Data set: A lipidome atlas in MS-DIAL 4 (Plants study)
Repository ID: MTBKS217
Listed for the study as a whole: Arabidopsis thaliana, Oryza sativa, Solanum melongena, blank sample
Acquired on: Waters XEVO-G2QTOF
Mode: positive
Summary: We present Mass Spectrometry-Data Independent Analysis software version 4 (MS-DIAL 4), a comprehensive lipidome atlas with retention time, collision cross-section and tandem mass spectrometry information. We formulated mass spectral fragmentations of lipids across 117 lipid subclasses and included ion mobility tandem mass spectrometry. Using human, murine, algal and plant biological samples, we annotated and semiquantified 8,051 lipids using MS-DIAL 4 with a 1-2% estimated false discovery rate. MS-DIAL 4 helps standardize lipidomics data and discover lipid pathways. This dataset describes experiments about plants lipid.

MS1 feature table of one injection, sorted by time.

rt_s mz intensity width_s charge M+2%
48 202.1259 6.3e2 4 - -
48 195.1277 4.1e2 1 - -
48 277.1800 3.6e2 2 - -
48 450.3604 1.1e3 4 - -
48 125.1072 4.3e2 2 - -
48 171.1294 3.0e2 2 - -
48 202.1227 8.6e2 6 - -
48 279.1602 4.0e2 5 - -
49 215.0177 5.1e2 3 - -
49 269.2000 3.9e2 2 - -
49 114.0923 3.5e2 1 - -
49 433.3316 1.2e3 5 - -
49 415.3202 1.0e3 3 - -
49 218.1512 7.8e2 1 - -
49 451.3494 6.6e2 1 - -
50 434.3353 3.9e2 5 - -
50 221.1151 3.0e2 5 - -
50 171.1486 1.0e3 26 - -
50 227.2028 4.4e2 4 - -
50 128.1066 4.0e2 1 - -
50 268.1924 3.6e2 2 - -
50 216.0282 3.1e2 2 - -
50 433.3243 1.3e3 4 - -
50 187.1290 5.7e2 1 - -
50 197.0016 1.4e3 15 - -
50 391.2824 5.1e2 2 - -
50 135.1178 5.0e2 2 - -
50 416.3182 2.8e2 3 - -
51 227.0651 7.1e2 1 - -
51 826.4968 3.2e2 2 - -
51 450.3555 1.1e3 7 - -
51 392.2833 2.8e2 4 - -
51 433.3308 1.4e3 4 - -
51 191.1788 5.3e2 6 - -
51 461.3720 4.6e2 5 - -
51 215.0199 3.8e2 3 - -
51 199.1400 3.1e2 3 - -
52 415.3140 9.3e2 2 - -
52 451.3561 5.2e2 2 - -
52 144.9821 4.8e2 7 - -
52 253.1797 3.0e2 3 - -
52 275.1990 7.9e2 4 - -
52 209.1881 5.8e2 6 - -
52 118.0840 5.3e2 3 - -
53 253.1877 3.4e2 3 - -
53 181.1218 2.1e3 7 - -
53 415.3200 5.3e2 5 - -
54 599.4004 5.7e2 3 - -
54 279.1572 5.0e2 6 - -
54 431.3163 3.9e2 4 - -
55 234.0915 2.7e3 7 - -
55 228.1665 1.7e3 8 - -
55 149.0275 3.5e2 7 - -
55 135.1166 6.1e2 4 - -
55 153.1266 5.1e2 7 - -
55 450.3703 3.2e2 4 - -
55 233.1108 7.1e2 4 - -
56 327.0781 1.6e3 7 - -
56 156.1147 4.0e2 2 - -
56 295.2267 3.2e2 2 - -
56 294.2152 1.2e3 8 - -
56 234.0530 3.1e2 3 - -
57 401.2192 4.5e2 2 - -
57 391.2796 4.0e2 5 - -
57 235.0964 9.8e2 4 - -
57 278.1162 6.0e2 6 - -
57 209.1921 4.8e2 2 - -
57 328.0768 4.2e2 5 - -
57 170.1277 1.3e3 4 - -
57 111.0904 4.7e2 2 - -
57 182.1270 4.6e2 3 - -
57 151.0977 3.5e2 6 - -
57 279.1019 3.0e2 3 - -
58 327.0827 1.2e3 3 - -
58 249.1846 6.6e2 7 - -
58 172.9577 3.5e2 2 - -
58 277.1833 4.8e2 1 - -
58 234.0578 3.7e2 2 - -
58 129.1014 4.6e2 1 - -
59 391.2859 6.6e2 7 - -
59 295.2021 3.8e2 2 - -
59 172.9552 3.1e2 1 - -
59 249.1794 4.9e2 2 - -
59 221.1192 3.1e2 4 - -
59 453.3242 9.1e2 7 - -
59 139.0414 3.9e2 2 - -
60 188.9547 6.9e2 2 - -
60 129.0995 3.5e2 1 - -
60 118.0888 6.8e2 1 - -
60 199.1347 5.5e2 2 - -
60 215.0231 5.2e2 4 - -
60 241.2029 3.3e2 2 - -
60 139.0449 3.6e2 6 - -
60 155.9716 5.6e2 4 - -
60 113.0713 3.0e2 2 - -
61 505.3125 5.2e2 2 - -
61 187.1248 3.6e2 3 - -
61 505.3385 3.0e2 3 - -
61 279.1583 4.4e2 2 - -
61 493.2865 4.6e2 1 - -
